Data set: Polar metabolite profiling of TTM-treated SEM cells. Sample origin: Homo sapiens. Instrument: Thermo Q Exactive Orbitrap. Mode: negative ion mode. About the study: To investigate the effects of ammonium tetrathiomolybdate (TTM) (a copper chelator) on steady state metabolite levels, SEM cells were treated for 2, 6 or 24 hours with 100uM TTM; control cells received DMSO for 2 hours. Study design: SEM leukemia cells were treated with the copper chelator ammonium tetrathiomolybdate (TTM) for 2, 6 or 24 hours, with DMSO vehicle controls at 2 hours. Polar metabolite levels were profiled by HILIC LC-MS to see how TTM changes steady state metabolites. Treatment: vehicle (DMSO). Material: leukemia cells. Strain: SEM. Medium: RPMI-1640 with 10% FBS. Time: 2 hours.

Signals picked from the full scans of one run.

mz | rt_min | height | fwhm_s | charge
336.020 | 1.56 | 7.8e5 | 16 | -
151.981 | 1.56 | 6.5e5 | 16 | -
284.158 | 1.56 | 5.7e5 | 21 | -
416.947 | 1.56 | 5.4e5 | 15 | -
225.149 | 1.56 | 5.3e5 | 15 | -
341.060 | 1.56 | 5.1e5 | 16 | -
723.518 | 1.56 | 4.7e5 | 25 | -
221.154 | 1.56 | 4.5e5 | 38 | -
301.129 | 1.56 | 4.3e5 | 16 | -
325.165 | 1.56 | 4.1e5 | 7 | -
528.271 | 1.56 | 3.9e5 | 26 | -
740.524 | 1.56 | 3.0e5 | 20 | -
305.975 | 1.56 | 2.9e5 | 15 | -
269.212 | 1.56 | 2.7e5 | 16 | -
288.015 | 1.56 | 2.6e5 | 7 | -
108.003 | 1.56 | 2.5e5 | 20 | -
848.605 | 1.58 | 2.3e6 | 66 | -
265.143 | 1.58 | 1.9e6 | 18 | 1
259.118 | 1.58 | 9.9e5 | 14 | -
239.128 | 1.58 | 9.1e5 | 17 | 1
122.991 | 1.58 | 6.6e5 | 23 | -
318.997 | 1.58 | 6.3e5 | 6 | -
716.524 | 1.58 | 5.7e5 | 26 | -
257.989 | 1.58 | 4.6e5 | 14 | -
874.620 | 1.58 | 4.6e5 | 46 | 1
273.134 | 1.58 | 4.2e5 | 15 | -
107.991 | 1.58 | 4.2e5 | 11 | -
699.498 | 1.58 | 4.0e5 | 22 | -
761.552 | 1.58 | 4.0e5 | 21 | -
843.562 | 1.58 | 4.0e5 | 23 | -
285.170 | 1.58 | 3.9e5 | 18 | -
91.731 | 1.58 | 2.7e5 | 17 | -
395.018 | 1.58 | 2.4e5 | 10 | -
267.159 | 1.60 | 2.3e6 | 16 | 1
309.170 | 1.60 | 1.1e6 | 18 | 1
317.160 | 1.60 | 8.7e5 | 16 | -
305.018 | 1.60 | 7.7e5 | 17 | -
195.139 | 1.60 | 7.2e5 | 21 | -
871.593 | 1.60 | 6.6e5 | 32 | -
315.144 | 1.60 | 5.8e5 | 24 | -
241.217 | 1.60 | 5.3e5 | 17 | -
223.133 | 1.60 | 5.0e5 | 28 | -
551.955 | 1.60 | 4.3e5 | 10 | -
309.984 | 1.60 | 3.3e5 | 13 | -
271.227 | 1.60 | 2.8e5 | 24 | -
131.071 | 1.60 | 2.6e5 | 32 | -
458.968 | 1.60 | 2.4e5 | 27 | -
269.139 | 1.62 | 2.1e6 | 15 | -
299.149 | 1.62 | 1.5e6 | 21 | 1
274.002 | 1.62 | 9.6e5 | 14 | -
281.139 | 1.62 | 6.5e5 | 21 | -
794.552 | 1.62 | 6.1e5 | 30 | -
223.170 | 1.62 | 5.6e5 | 17 | -
241.144 | 1.62 | 5.2e5 | 21 | -
87.009 | 1.62 | 4.7e5 | 28 | -
237.149 | 1.62 | 4.6e5 | 10 | -
753.566 | 1.62 | 3.8e5 | 36 | -
353.974 | 1.62 | 3.3e5 | 20 | -
249.149 | 1.62 | 3.2e5 | 22 | -
779.567 | 1.62 | 2.8e5 | 22 | -
271.154 | 1.62 | 2.4e5 | 27 | -
225.113 | 1.62 | 2.2e5 | 16 | -
814.561 | 1.62 | 2.1e5 | 13 | -
171.139 | 1.64 | 1.1e6 | 66 | -
255.160 | 1.64 | 9.8e5 | 17 | -
101.061 | 1.64 | 8.2e5 | 23 | -
287.149 | 1.64 | 6.2e5 | 21 | -
639.900 | 1.64 | 5.4e5 | 30 | -
255.123 | 1.64 | 3.4e5 | 24 | -
500.277 | 1.64 | 3.2e5 | 26 | -
213.186 | 1.64 | 2.6e5 | 18 | -
211.134 | 1.66 | 8.1e5 | 23 | -
205.159 | 1.66 | 6.1e5 | 13 | -
351.217 | 1.66 | 4.2e5 | 17 | -
682.014 | 1.66 | 2.3e5 | 15 | -
88.988 | 1.66 | 2.0e5 | 64 | -
283.154 | 1.68 | 3.0e6 | 20 | -
258.007 | 1.68 | 1.0e6 | 15 | -
253.144 | 1.68 | 8.7e5 | 27 | -
297.134 | 1.68 | 7.8e5 | 20 | -
209.154 | 1.68 | 5.1e5 | 21 | -
239.165 | 1.68 | 4.1e5 | 22 | -
285.134 | 1.68 | 3.9e5 | 18 | -
183.139 | 1.68 | 3.9e5 | 16 | -
270.142 | 1.68 | 3.7e5 | 16 | -
185.154 | 1.68 | 3.6e5 | 31 | -
769.561 | 1.68 | 3.4e5 | 45 | -
277.144 | 1.68 | 3.0e5 | 67 | -
498.288 | 1.68 | 2.9e5 | 23 | -
281.150 | 1.68 | 2.7e5 | 35 | -
199.982 | 1.68 | 2.5e5 | 11 | -
166.040 | 1.68 | 2.3e5 | 20 | -
717.528 | 1.68 | 2.3e5 | 27 | -
332.984 | 1.68 | 2.2e5 | 25 | -
301.165 | 1.70 | 8.6e5 | 15 | -
141.092 | 1.70 | 4.2e5 | 37 | -
155.107 | 1.70 | 3.3e5 | 32 | -
376.973 | 1.70 | 3.1e5 | 22 | -
583.344 | 1.70 | 2.0e5 | 7 | -
135.030 | 1.72 | 1.0e6 | 7 | -
